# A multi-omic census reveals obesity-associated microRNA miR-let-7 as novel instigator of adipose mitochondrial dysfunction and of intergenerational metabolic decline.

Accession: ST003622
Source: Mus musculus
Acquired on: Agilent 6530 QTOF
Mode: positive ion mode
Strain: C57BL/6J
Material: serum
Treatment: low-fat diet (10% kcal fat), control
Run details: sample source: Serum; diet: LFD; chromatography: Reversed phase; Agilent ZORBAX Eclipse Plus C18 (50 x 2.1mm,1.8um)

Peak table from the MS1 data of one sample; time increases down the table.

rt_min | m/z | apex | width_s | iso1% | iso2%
5.92 | 106.086 | 8.9e2 | 24 | - | -
5.92 | 156.042 | 7.5e2 | 4 | - | -
5.93 | 118.086 | 1.3e3 | 29 | - | -
5.93 | 471.182 | 8.1e2 | 3 | - | -
5.93 | 352.225 | 2.7e3 | 2 | 30 | -
5.94 | 271.155 | 1.1e3 | 5 | - | -
5.96 | 199.168 | 1.5e3 | 2 | - | -
5.96 | 98.984 | 9.7e2 | 5 | - | -
5.96 | 90.507 | 7.5e2 | 11 | - | -
5.97 | 274.193 | 1.6e3 | 3 | - | -
5.97 | 276.160 | 1.1e3 | 2 | - | -
5.97 | 537.189 | 9.5e2 | 3 | - | -
5.97 | 345.143 | 7.3e2 | 3 | - | -
5.97 | 274.143 | 3.1e3 | 3 | - | -
5.97 | 219.137 | 1.5e3 | 2 | - | -
5.98 | 575.142 | 1.2e3 | 3 | - | -
5.98 | 559.171 | 4.0e3 | 3 | - | -
5.98 | 240.160 | 2.0e3 | 2 | - | -
5.98 | 100.156 | 7.4e2 | 14 | - | -
5.99 | 317.198 | 1.5e3 | 2 | - | -
5.99 | 515.204 | 1.4e3 | 4 | - | -
5.99 | 536.308 | 7.7e2 | 2 | - | -
5.99 | 492.280 | 1.7e3 | 2 | - | -
6.00 | 337.165 | 7.4e2 | 4 | - | -
6.00 | 448.254 | 3.9e3 | 2 | - | -
6.00 | 149.023 | 7.5e2 | 4 | - | -
6.01 | 145.986 | 7.3e2 | 2 | - | -
6.02 | 583.255 | 1.6e3 | 2 | - | -
6.02 | 365.159 | 3.8e3 | 2 | - | -
6.02 | 223.095 | 7.1e2 | 2 | - | -
6.03 | 368.210 | 9.5e2 | 3 | - | -
6.03 | 559.222 | 1.4e3 | 3 | - | -
6.03 | 322.133 | 1.4e3 | 2 | - | -
6.03 | 318.299 | 8.3e2 | 4 | - | -
6.04 | 263.127 | 2.9e3 | 1 | - | -
6.04 | 619.167 | 1.5e3 | 4 | 44 | -
6.04 | 581.212 | 1.2e3 | 2 | - | -
6.04 | 223.988 | 1.1e3 | 13 | - | -
6.04 | 395.201 | 1.0e3 | 4 | - | -
6.04 | 271.160 | 9.7e2 | 4 | - | -
6.04 | 266.152 | 8.1e2 | 4 | - | -
6.05 | 340.356 | 2.5e3 | 2 | - | -
6.05 | 249.146 | 2.0e3 | 2 | - | -
6.05 | 121.172 | 9.2e2 | 4 | - | -
6.06 | 302.138 | 1.6e3 | 2 | - | -
6.06 | 223.987 | 8.4e2 | 3 | - | -
6.07 | 274.145 | 1.3e3 | 2 | - | -
6.07 | 233.115 | 1.2e3 | 3 | - | -
6.07 | 288.178 | 9.0e2 | 4 | - | -
6.07 | 442.304 | 6.9e2 | 3 | - | -
6.07 | 625.238 | 1.5e3 | 3 | 33 | -
6.07 | 663.198 | 1.4e3 | 2 | - | -
6.07 | 620.283 | 1.2e3 | 4 | - | -
6.08 | 272.252 | 1.5e3 | 2 | - | -
6.08 | 378.241 | 2.2e3 | 2 | 30 | -
6.08 | 121.139 | 1.9e3 | 4 | - | -
6.10 | 691.248 | 3.4e3 | 3 | 40 | -
6.10 | 279.097 | 2.2e3 | 1 | - | -
6.10 | 692.246 | 1.2e3 | 4 | - | -
6.10 | 223.170 | 1.4e3 | 4 | - | -
6.11 | 270.315 | 2.9e3 | 2 | - | -
6.11 | 669.268 | 1.7e3 | 2 | - | -
6.11 | 625.242 | 9.1e2 | 3 | - | -
6.11 | 156.042 | 7.5e2 | 4 | - | -
6.12 | 109.101 | 3.8e3 | 2 | - | -
6.12 | 222.171 | 3.5e3 | 2 | - | -
6.12 | 664.308 | 1.2e3 | 3 | 41 | -
6.12 | 137.095 | 1.1e3 | 2 | - | -
6.12 | 708.334 | 1.0e3 | 3 | - | -
6.13 | 943.992 | 1.1e3 | 25 | - | -
6.13 | 136.047 | 9.3e2 | 2 | - | -
6.13 | 121.138 | 2.0e3 | 2 | - | -
6.13 | 735.270 | 1.0e3 | 5 | - | -
6.13 | 391.283 | 9.7e2 | 2 | - | -
6.14 | 355.262 | 3.1e3 | 2 | - | -
6.14 | 195.174 | 3.0e3 | 2 | - | -
6.14 | 177.164 | 1.5e3 | 2 | - | -
6.14 | 356.260 | 8.5e2 | 2 | - | -
6.14 | 259.133 | 7.5e2 | 4 | - | -
6.15 | 421.320 | 7.6e2 | 3 | - | -
6.16 | 198.183 | 9.6e2 | 2 | - | -
6.16 | 288.177 | 7.4e2 | 3 | - | -
6.16 | 342.372 | 3.2e3 | 2 | - | -
6.16 | 219.140 | 1.1e3 | 2 | - | -
6.17 | 223.988 | 1.0e3 | 7 | - | -
6.18 | 247.135 | 1.3e3 | 2 | - | -
6.18 | 121.140 | 2.0e3 | 3 | - | -
6.18 | 305.205 | 7.0e2 | 3 | - | -
6.18 | 353.206 | 6.9e2 | 2 | - | -
6.19 | 442.304 | 1.1e3 | 4 | - | -
6.19 | 182.983 | 1.2e3 | 7 | - | -
6.19 | 276.160 | 1.1e3 | 4 | - | -
6.19 | 425.216 | 7.1e2 | 7 | - | -
6.20 | 255.159 | 4.0e3 | 2 | - | -
6.20 | 409.230 | 1.1e3 | 4 | - | -
6.20 | 140.068 | 2.0e3 | 12 | - | -
6.20 | 524.372 | 7.2e2 | 6 | - | -
6.22 | 442.299 | 1.1e3 | 2 | - | -
6.22 | 145.079 | 7.0e2 | 4 | - | -
6.23 | 409.224 | 1.3e3 | 6 | - | -
6.23 | 242.176 | 1.2e3 | 2 | - | -
6.23 | 156.044 | 7.3e2 | 7 | - | -
6.24 | 342.373 | 4.2e3 | 2 | 32 | -
6.24 | 479.228 | 2.0e3 | 7 | - | -
6.24 | 182.979 | 9.5e2 | 3 | - | -
6.24 | 487.170 | 8.6e2 | 4 | - | -
6.24 | 104.106 | 7.6e2 | 10 | - | -
6.24 | 106.086 | 7.7e2 | 12 | - | -
6.24 | 487.179 | 7.3e2 | 2 | - | -
6.25 | 241.179 | 9.2e2 | 2 | - | -
6.26 | 261.148 | 3.1e3 | 3 | - | -
6.26 | 339.083 | 1.3e3 | 1 | - | -
6.26 | 262.156 | 7.1e2 | 2 | - | -
6.26 | 176.070 | 2.1e3 | 2 | - | -
6.26 | 130.065 | 1.0e3 | 3 | - | -
6.27 | 149.023 | 7.1e2 | 6 | - | -
6.28 | 219.137 | 1.3e3 | 1 | - | -
6.29 | 263.129 | 1.5e3 | 2 | - | -
6.29 | 197.151 | 1.2e3 | 2 | - | -
6.29 | 122.095 | 8.7e2 | 3 | - | -
6.29 | 495.202 | 8.5e2 | 5 | - | -
6.29 | 330.337 | 1.4e3 | 2 | - | -
6.29 | 177.163 | 7.9e2 | 2 | - | -
6.29 | 156.042 | 7.5e2 | 7 | - | -
6.29 | 367.211 | 7.4e2 | 3 | - | -
6.30 | 195.174 | 1.5e3 | 2 | - | -
6.30 | 136.052 | 8.4e2 | 8 | - | -
6.30 | 558.422 | 7.8e2 | 5 | - | -
6.30 | 205.146 | 9.6e2 | 2 | - | -
6.31 | 279.158 | 1.8e3 | 6 | - | -
6.31 | 323.185 | 8.1e2 | 3 | - | -
6.32 | 114.066 | 1.9e3 | 46 | - | -
6.32 | 223.990 | 9.3e2 | 7 | - | -
6.32 | 241.178 | 1.0e3 | 1 | - | -
6.32 | 335.218 | 8.4e2 | 2 | - | -
6.33 | 294.167 | 7.8e2 | 4 | - | -
6.34 | 249.113 | 1.2e3 | 3 | - | -
6.34 | 249.205 | 3.7e3 | 3 | - | -
6.35 | 271.189 | 3.8e3 | 3 | 18 | -
6.35 | 309.133 | 2.6e3 | 3 | - | -
6.35 | 342.374 | 2.4e3 | 3 | 31 | -
6.35 | 304.176 | 1.0e3 | 3 | - | -
6.35 | 158.962 | 7.3e2 | 8 | - | -
6.36 | 217.109 | 8.0e2 | 2 | - | -
6.36 | 276.161 | 7.3e2 | 2 | - | -
6.36 | 172.168 | 1.1e3 | 2 | - | -
6.37 | 89.507 | 7.8e2 | 6 | - | -
6.37 | 367.207 | 1.9e3 | 2 | - | -
6.38 | 345.227 | 1.9e3 | 2 | - | -
6.38 | 402.240 | 1.2e3 | 2 | - | -
6.38 | 418.276 | 1.1e3 | 5 | - | -
6.39 | 263.132 | 1.9e3 | 2 | - | -
6.39 | 943.990 | 1.5e3 | 13 | - | -
6.39 | 369.229 | 7.4e2 | 3 | - | -
6.39 | 307.096 | 7.1e2 | 4 | - | -
6.40 | 418.283 | 9.8e2 | 2 | - | -
6.40 | 482.218 | 6.9e2 | 7 | - | -
6.40 | 257.304 | 6.9e2 | 3 | - | -
6.41 | 269.177 | 1.5e3 | 7 | - | -
6.41 | 293.153 | 7.2e2 | 3 | - | -
6.41 | 439.209 | 2.3e3 | 5 | 31 | -
6.41 | 487.168 | 1.5e3 | 4 | - | -
6.41 | 90.507 | 8.0e2 | 11 | - | -
6.42 | 311.186 | 2.5e3 | 2 | - | -
6.42 | 245.080 | 2.4e3 | 2 | - | -
6.42 | 421.320 | 9.3e2 | 1 | - | -
6.42 | 217.110 | 8.9e2 | 2 | - | -
6.42 | 503.146 | 7.8e2 | 6 | - | -
6.42 | 137.132 | 1.4e3 | 3 | - | -
6.42 | 526.393 | 7.7e2 | 4 | - | -
6.43 | 332.330 | 3.5e3 | 2 | 32 | -
6.43 | 473.135 | 2.7e3 | 2 | 30 | -
6.43 | 227.199 | 1.6e3 | 2 | - | -
6.43 | 452.203 | 1.3e3 | 2 | - | -
6.43 | 81.069 | 8.0e2 | 2 | - | -
6.44 | 457.158 | 4.0e3 | 3 | - | -
6.44 | 482.366 | 8.9e2 | 2 | - | -
6.44 | 335.215 | 8.3e2 | 8 | - | -
6.45 | 493.240 | 1.2e3 | 5 | - | -
6.45 | 145.078 | 1.1e3 | 3 | - | -
6.45 | 443.293 | 8.7e2 | 4 | - | -
6.45 | 352.335 | 7.0e2 | 6 | - | -
6.45 | 438.340 | 7.9e2 | 4 | - | -
6.46 | 199.169 | 1.8e3 | 1 | - | -
6.46 | 221.151 | 1.8e3 | 2 | - | -
6.46 | 468.312 | 1.5e3 | 2 | - | -
6.46 | 394.318 | 1.2e3 | 3 | - | -
6.46 | 223.989 | 9.4e2 | 19 | - | -
6.46 | 425.151 | 4.2e3 | 1 | - | -
6.46 | 795.361 | 9.2e2 | 2 | - | -
6.46 | 147.983 | 8.6e2 | 9 | - | -
6.46 | 406.210 | 7.3e2 | 2 | - | -
6.47 | 217.121 | 3.8e3 | 3 | - | -
6.47 | 433.329 | 1.3e3 | 7 | - | -
6.47 | 147.077 | 6.9e2 | 5 | - | -
6.47 | 279.098 | 1.3e3 | 3 | - | -
6.47 | 121.169 | 1.1e3 | 4 | - | -
6.47 | 243.138 | 1.0e3 | 4 | - | -
6.47 | 156.042 | 7.2e2 | 7 | - | -
6.47 | 362.339 | 7.1e2 | 5 | - | -
